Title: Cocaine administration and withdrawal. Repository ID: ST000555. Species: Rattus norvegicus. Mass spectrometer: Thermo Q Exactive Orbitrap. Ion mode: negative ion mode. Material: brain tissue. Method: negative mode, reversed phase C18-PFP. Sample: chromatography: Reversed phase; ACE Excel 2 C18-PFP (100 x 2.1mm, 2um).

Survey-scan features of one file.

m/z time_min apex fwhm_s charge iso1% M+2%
749.5 5.16 8.6e3 2 - - -
509.4 5.16 8.6e3 4 - - -
505.4 5.16 8.1e3 4 - - -
487.6 5.16 8.1e3 7 - - -
786.0 5.16 7.8e3 4 - - -
794.5 5.16 7.5e3 5 - - -
970.9 5.16 7.5e3 3 - - -
885.8 5.16 7.3e3 3 - - -
631.5 5.16 6.9e3 5 - - -
780.5 5.16 6.9e3 3 - - -
866.3 5.16 6.5e3 4 - - -
711.3 5.16 5.7e3 2 - - -
748.4 5.16 5.4e3 4 - - -
727.5 5.17 2.3e4 2 - - -
385.1 5.17 2.2e4 2 - - -
777.0 5.17 1.8e4 2 - - -
321.4 5.17 1.7e4 4 - - -
947.3 5.17 1.4e4 6 - - -
933.4 5.17 1.4e4 4 - - -
493.6 5.17 1.1e4 3 - - -
471.3 5.17 8.0e3 3 - - -
513.5 5.17 7.8e3 3 - - -
687.5 5.17 7.7e3 3 - - -
344.3 5.17 7.3e3 8 - - -
705.3 5.18 1.7e4 3 - - -
765.2 5.18 1.3e4 2 - - -
205.1 5.18 1.1e4 2 - - -
709.1 5.18 8.6e3 3 1 54 -
693.4 5.18 8.1e3 6 - - -
868.3 5.18 7.5e3 3 - - -
810.5 5.18 7.5e3 2 - - -
782.5 5.18 7.2e3 4 - - -
521.4 5.18 7.0e3 2 - - -
985.4 5.18 6.2e3 2 - - -
555.2 5.18 6.0e3 4 - - -
755.8 5.18 5.6e3 3 - - -
263.2 5.18 2.4e4 2 - - -
343.3 5.18 1.6e4 7 - - -
433.3 5.18 1.4e4 2 - - -
751.6 5.18 1.0e4 2 - - -
705.0 5.18 1.0e4 2 - - -
875.9 5.18 1.0e4 2 - - -
877.7 5.18 8.8e3 3 - - -
874.5 5.18 8.7e3 2 - - -
916.8 5.18 7.2e3 6 - - -
830.2 5.18 6.7e3 3 - - -
869.1 5.18 6.7e3 4 - - -
713.7 5.18 6.6e3 4 - - -
865.2 5.18 5.8e3 4 - - -
947.9 5.19 2.8e4 3 - - -
359.3 5.19 2.2e4 4 - - -
370.3 5.19 1.4e4 3 - - -
272.3 5.19 1.3e4 2 - - -
481.5 5.19 8.7e3 4 - - -
289.2 5.19 7.7e3 6 - - -
824.3 5.19 6.7e3 7 - - -
771.2 5.19 5.6e3 3 - - -
863.8 5.20 2.7e4 9 - - -
840.0 5.20 2.0e4 5 - - -
417.3 5.20 1.4e4 4 - - -
802.4 5.20 1.4e4 3 - - -
939.2 5.20 1.1e4 4 - - -
754.9 5.20 1.1e4 1 - - -
384.3 5.20 1.0e4 4 - - -
407.3 5.20 6.7e3 2 - - -
780.0 5.20 6.1e3 2 - - -
687.2 5.20 5.5e3 3 - - -
306.1 5.20 5.5e3 2 - - -
951.4 5.20 2.9e4 4 - - -
277.3 5.20 2.8e4 2 - - -
816.2 5.20 2.5e4 3 - - -
387.1 5.20 2.1e4 4 - - -
562.9 5.20 1.9e4 2 - - -
811.0 5.20 1.5e4 2 - - -
388.2 5.20 1.3e4 4 - - -
395.3 5.20 1.1e4 2 - - -
899.7 5.20 9.8e3 3 - - -
962.2 5.20 9.8e3 7 - - -
797.5 5.20 9.0e3 5 - - -
490.3 5.20 7.1e3 4 - - -
853.4 5.20 6.8e3 3 - - -
624.7 5.20 6.0e3 2 - - -
626.0 5.20 6.0e3 3 - - -
461.3 5.21 3.3e4 2 - - -
813.3 5.21 1.3e4 3 - - -
796.4 5.21 1.1e4 6 - - -
410.3 5.21 1.1e4 2 - - -
917.6 5.21 9.8e3 5 - - -
456.6 5.21 8.9e3 6 - - -
937.2 5.21 8.6e3 2 - - -
791.3 5.21 8.6e3 2 - - -
986.4 5.21 8.4e3 4 - - -
322.2 5.21 8.4e3 3 - - -
839.1 5.21 8.4e3 3 - - -
442.2 5.21 6.9e3 3 - - -
628.2 5.21 6.5e3 2 - - -
850.7 5.21 6.5e3 4 - - -
469.3 5.21 6.4e3 7 - - -
719.7 5.21 6.1e3 4 - - -
736.4 5.21 5.8e3 4 - - -
822.9 5.21 5.7e3 4 - - -
403.2 5.22 3.4e4 2 - - -
91.0 5.22 3.2e4 8 - - -
307.1 5.22 1.5e4 2 - - -
327.0 5.22 1.5e4 4 - - -
243.2 5.22 1.5e4 3 - - -
450.2 5.22 1.3e4 4 - - -
864.8 5.22 1.2e4 6 - - -
827.5 5.22 1.2e4 4 - - -
565.3 5.22 1.1e4 2 - - -
477.0 5.22 9.8e3 4 - - -
937.9 5.22 9.3e3 3 - - -
881.6 5.22 8.0e3 3 - - -
482.1 5.22 7.9e3 2 - - -
715.6 5.22 7.4e3 2 - - -
352.4 5.22 7.1e3 5 - - -
984.7 5.22 5.4e3 3 - - -
903.1 5.22 3.5e4 4 - - -
184.1 5.22 2.8e4 2 - - -
924.1 5.22 2.6e4 7 - - -
370.8 5.22 2.6e4 1 - - -
381.1 5.22 2.4e4 2 - - -
451.2 5.22 1.9e4 2 - - -
457.2 5.22 1.9e4 2 - - -
375.2 5.22 1.7e4 2 - - -
962.8 5.22 1.2e4 2 - - -
649.6 5.22 1.1e4 5 - - -
452.2 5.22 1.0e4 1 - - -
806.6 5.22 9.7e3 4 - - -
510.7 5.22 8.8e3 2 - - -
728.7 5.22 7.1e3 5 - - -
612.4 5.22 6.9e3 3 - - -
511.4 5.22 6.5e3 2 - - -
663.4 5.23 3.5e4 2 1 28 -
498.0 5.23 2.6e4 3 - - -
685.5 5.23 2.0e4 2 1 57 -
473.6 5.23 1.7e4 2 - - -
439.3 5.23 1.7e4 4 - - -
413.3 5.23 1.6e4 2 - - -
546.7 5.23 1.2e4 2 - - -
414.5 5.23 1.1e4 4 - - -
779.4 5.23 1.1e4 3 - - -
366.3 5.23 1.1e4 5 - - -
371.3 5.23 9.7e3 4 - - -
737.3 5.23 8.9e3 2 - - -
800.2 5.23 8.6e3 4 - - -
405.2 5.23 8.4e3 8 - - -
431.2 5.23 8.1e3 6 - - -
572.2 5.23 6.5e3 3 - - -
475.3 5.24 3.8e4 2 1 48 -
296.3 5.24 2.6e4 4 - - -
435.3 5.24 2.3e4 3 - - -
582.3 5.24 1.8e4 3 - - -
940.2 5.24 1.5e4 4 - - -
361.3 5.24 1.5e4 3 - - -
553.3 5.24 1.5e4 1 - - -
416.2 5.24 1.4e4 2 - - -
368.4 5.24 1.4e4 3 - - -
653.3 5.24 1.4e4 5 - - -
983.3 5.24 1.3e4 4 - - -
436.4 5.24 1.2e4 4 - - -
634.7 5.24 1.1e4 4 - - -
974.3 5.24 1.1e4 3 - - -
688.5 5.24 1.1e4 5 - - -
640.6 5.24 1.0e4 3 - - -
523.2 5.24 9.8e3 2 - - -
694.6 5.24 9.6e3 4 - - -
203.1 5.24 9.2e3 2 - - -
258.3 5.24 8.9e3 2 - - -
482.6 5.24 8.1e3 4 - - -
508.4 5.24 7.9e3 3 - - -
304.3 5.24 7.7e3 3 - - -
536.4 5.24 6.4e3 4 - - -
181.1 5.24 6.1e3 2 - - -
348.4 5.24 5.9e3 5 - - -
994.5 5.24 3.3e4 2 1 88 -
631.9 5.24 2.3e4 4 - - -
900.2 5.24 2.2e4 4 - - -
710.9 5.24 2.1e4 2 - - -
877.2 5.24 2.1e4 4 - - -
321.1 5.24 2.0e4 3 - - -
861.6 5.24 2.0e4 4 - - -
438.3 5.24 1.9e4 3 - - -
838.8 5.24 1.8e4 3 - - -
939.5 5.24 1.6e4 2 - - -
440.3 5.24 1.5e4 2 - - -
523.5 5.24 1.5e4 4 - - -
513.1 5.24 1.3e4 2 - - -
673.9 5.24 1.3e4 3 - - -
391.3 5.24 1.2e4 2 - - -
759.6 5.24 1.1e4 3 - - -
716.3 5.24 1.0e4 2 - - -
437.3 5.24 9.6e3 3 - - -
394.3 5.24 9.5e3 2 - - -
393.3 5.24 9.1e3 4 - - -
669.1 5.24 9.1e3 3 - - -
800.4 5.24 8.5e3 3 - - -
753.2 5.24 8.3e3 2 - - -
897.8 5.24 6.4e3 4 - - -
943.0 5.24 6.3e3 4 - - -
724.4 5.24 5.7e3 3 - - -
902.7 5.25 3.6e4 5 - - -
812.1 5.25 2.3e4 4 - - -
259.2 5.25 2.1e4 2 - - -
778.5 5.25 2.1e4 2 - - -
317.3 5.25 2.0e4 2 - - -
947.5 5.25 1.9e4 1 - - -
826.3 5.25 1.9e4 6 - - -
891.4 5.25 1.8e4 2 - - -
428.6 5.25 1.7e4 2 - - -
866.4 5.25 1.3e4 5 - - -
459.4 5.25 1.2e4 3 - - -
305.2 5.25 1.2e4 3 - - -
517.3 5.25 1.1e4 8 - - -
713.4 5.25 1.0e4 3 - - -
571.0 5.25 1.0e4 2 - - -
516.2 5.25 9.3e3 4 - - -
798.8 5.25 9.0e3 3 - - -
890.2 5.25 7.8e3 7 - - -
883.0 5.25 7.6e3 3 - - -
780.3 5.25 7.2e3 3 - - -
629.8 5.25 7.1e3 6 - - -
656.7 5.25 7.0e3 2 - - -
135.1 5.25 6.9e3 5 - - -
781.2 5.25 6.6e3 2 - - -
293.3 5.26 3.0e4 2 - - -
794.4 5.26 1.8e4 2 - - -
315.3 5.26 1.3e4 2 - - -
904.6 5.26 1.2e4 2 - - -
919.6 5.26 9.8e3 2 - - -
695.5 5.26 9.4e3 6 - - -
460.4 5.26 9.3e3 3 - - -
563.7 5.26 7.9e3 11 - - -
731.6 5.26 7.7e3 5 - - -
453.4 5.26 7.3e3 6 - - -
324.4 5.26 7.2e3 1 - - -
419.2 5.26 3.5e4 5 1 33 -
766.5 5.26 2.5e4 10 - - -
790.7 5.26 1.6e4 6 - - -
567.2 5.26 1.5e4 2 - - -
230.2 5.26 1.1e4 2 - - -
429.4 5.26 1.1e4 7 - - -
768.7 5.26 1.1e4 4 - - -
95.0 5.26 1.1e4 5 - - -
473.2 5.26 8.9e3 3 - - -
350.3 5.26 8.3e3 3 - - -
655.2 5.26 8.3e3 2 - - -
87.0 5.26 8.1e3 6 - - -
898.8 5.26 8.1e3 2 - - -
957.1 5.26 6.8e3 3 - - -
698.7 5.26 5.6e3 4 - - -
359.2 5.27 3.6e4 2 - - -
373.1 5.27 3.4e4 2 1 31 -
383.1 5.27 2.7e4 2 1 33 -
630.6 5.27 2.5e4 3 - - -
415.2 5.27 1.9e4 5 - - -
839.6 5.27 1.6e4 7 - - -
873.6 5.27 1.3e4 3 - - -
846.3 5.27 1.2e4 2 - - -
673.5 5.27 1.1e4 3 - - -
129.0 5.27 1.0e4 2 - - -
371.3 5.27 9.9e3 2 - - -
880.6 5.27 9.7e3 4 - - -
411.3 5.27 9.5e3 4 - - -
472.3 5.27 8.4e3 4 - - -
867.5 5.27 8.0e3 2 - - -
526.6 5.27 7.8e3 5 - - -
489.3 5.27 7.1e3 4 - - -
287.3 5.28 3.6e4 2 1 17 -
269.3 5.28 3.1e4 2 - - -
670.6 5.28 2.9e4 2 - - -
951.2 5.28 2.6e4 2 - - -
788.1 5.28 2.5e4 4 - - -
891.9 5.28 2.3e4 5 - - -
606.5 5.28 1.9e4 3 - - -
778.3 5.28 1.7e4 4 - - -
711.8 5.28 1.5e4 3 - - -
396.0 5.28 1.3e4 4 - - -
717.4 5.28 1.1e4 7 - - -
754.1 5.28 1.0e4 8 - - -
485.3 5.28 9.3e3 2 - - -
770.3 5.28 9.3e3 3 - - -
597.3 5.28 9.0e3 2 - - -
719.5 5.28 8.8e3 3 - - -
805.7 5.28 7.8e3 4 - - -
349.4 5.28 7.0e3 2 - - -
455.4 5.28 1.4e4 2 - - -
143.2 5.28 1.4e4 2 - - -
490.7 5.28 1.4e4 3 - - -
641.0 5.28 1.2e4 3 - - -
682.4 5.28 1.1e4 3 - - -
931.4 5.28 9.0e3 2 - - -
823.7 5.28 9.0e3 4 - - -
923.1 5.28 8.5e3 4 - - -
622.4 5.28 8.3e3 6 - - -
645.4 5.28 8.3e3 4 - - -
486.2 5.28 6.0e3 3 - - -
291.3 5.29 3.5e4 4 - - -
634.7 5.29 2.0e4 3 - - -
674.6 5.29 2.0e4 3 - - -
620.4 5.29 1.3e4 2 - - -
334.4 5.29 1.3e4 2 - - -
715.3 5.29 1.0e4 3 - - -
928.6 5.29 1.0e4 3 - - -
639.3 5.29 9.8e3 2 - - -
869.3 5.29 9.7e3 4 - - -
822.4 5.29 9.6e3 3 - - -
406.3 5.29 9.1e3 3 - - -
648.8 5.29 8.6e3 3 - - -
487.2 5.29 7.6e3 3 - - -
840.5 5.30 2.1e4 4 - - -
421.3 5.30 1.9e4 2 - - -
659.5 5.30 1.8e4 2 - - -
422.4 5.30 1.6e4 1 - - -
893.2 5.30 1.1e4 3 - - -
409.3 5.30 1.1e4 6 - - -
610.2 5.30 1.1e4 8 - - -
509.4 5.30 1.1e4 3 - - -
680.9 5.30 7.7e3 1 - - -
183.1 5.30 7.0e3 2 - - -
743.4 5.30 7.0e3 7 - - -
686.8 5.30 6.8e3 4 - - -
850.4 5.30 5.8e3 3 - - -
826.6 5.30 3.1e4 1 - - -
353.1 5.30 3.0e4 4 - - -
984.5 5.30 2.9e4 2 - - -
582.9 5.30 2.4e4 2 - - -
478.6 5.30 2.0e4 2 - - -
879.4 5.30 1.9e4 6 - - -
702.5 5.30 7.9e3 7 - - -
535.6 5.30 6.9e3 2 - - -
273.0 5.31 3.2e4 2 - - -
482.3 5.31 3.0e4 2 - - -
777.1 5.31 3.0e4 5 - - -
347.3 5.31 2.3e4 3 - - -
930.5 5.31 1.4e4 2 - - -
641.5 5.31 1.1e4 5 - - -
724.8 5.31 7.4e3 2 - - -
759.5 5.31 3.7e4 2 1 23 -
295.3 5.31 3.0e4 2 - - -
985.6 5.31 2.9e4 1 - - -
656.6 5.31 2.9e4 3 - - -
389.4 5.31 2.6e4 1 - - -
337.3 5.31 2.5e4 4 1 28 -
747.9 5.31 2.2e4 2 - - -
428.4 5.31 2.2e4 2 - - -
397.1 5.31 2.1e4 2 - - -
557.2 5.31 1.8e4 3 - - -
93.0 5.31 1.5e4 4 - - -
453.4 5.31 1.3e4 1 - - -
626.5 5.31 1.3e4 1 - - -
829.6 5.31 1.2e4 3 - - -
363.4 5.31 9.7e3 3 - - -
646.9 5.32 3.7e4 2 - - -
657.5 5.32 3.1e4 2 1 45 -
559.6 5.32 2.9e4 1 - - -
481.0 5.32 2.5e4 2 - - -
584.3 5.32 2.4e4 3 - - -
776.8 5.32 2.3e4 2 1 57 -
512.3 5.32 2.2e4 3 - - -
334.4 5.32 1.9e4 4 - - -
862.6 5.32 1.1e4 4 - - -
552.5 5.32 1.0e4 1 - - -
868.1 5.33 2.7e4 3 - - -
171.1 5.33 2.0e4 4 - - -
342.3 5.33 1.5e4 2 - - -
420.5 5.33 1.5e4 4 - - -
352.1 5.33 1.1e4 5 - - -
155.2 5.33 7.3e3 2 - - -
544.2 5.33 3.5e4 3 - - -
323.2 5.33 2.8e4 3 - - -
869.1 5.33 2.7e4 2 - - -
876.0 5.33 2.5e4 3 - - -
600.7 5.33 2.1e4 3 - - -
880.7 5.33 2.1e4 2 - - -
179.1 5.33 2.1e4 3 - - -
101.1 5.33 1.2e4 5 - - -
567.7 5.33 1.0e4 3 - - -
515.5 5.33 7.0e3 3 - - -
457.3 5.34 3.0e4 3 - - -
289.3 5.34 2.8e4 3 - - -
684.9 5.34 2.6e4 3 - - -
761.6 5.34 2.1e4 6 - - -
349.3 5.34 2.0e4 4 - - -
859.7 5.34 1.9e4 2 - - -
290.3 5.34 1.7e4 3 - - -
455.2 5.34 1.7e4 4 - - -
545.7 5.34 1.5e4 4 - - -
523.4 5.34 1.4e4 2 - - -
695.2 5.34 1.2e4 2 - - -
614.3 5.34 1.1e4 3 - - -
599.3 5.35 2.9e4 2 - - -
845.3 5.35 2.8e4 6 - - -
699.0 5.35 2.2e4 4 - - -
939.3 5.35 1.9e4 5 - - -
205.3 5.35 1.7e4 4 - - -
425.0 5.35 1.7e4 3 - - -
335.3 5.35 1.5e4 3 - - -
920.0 5.35 1.2e4 3 - - -
413.6 5.35 1.2e4 3 - - -
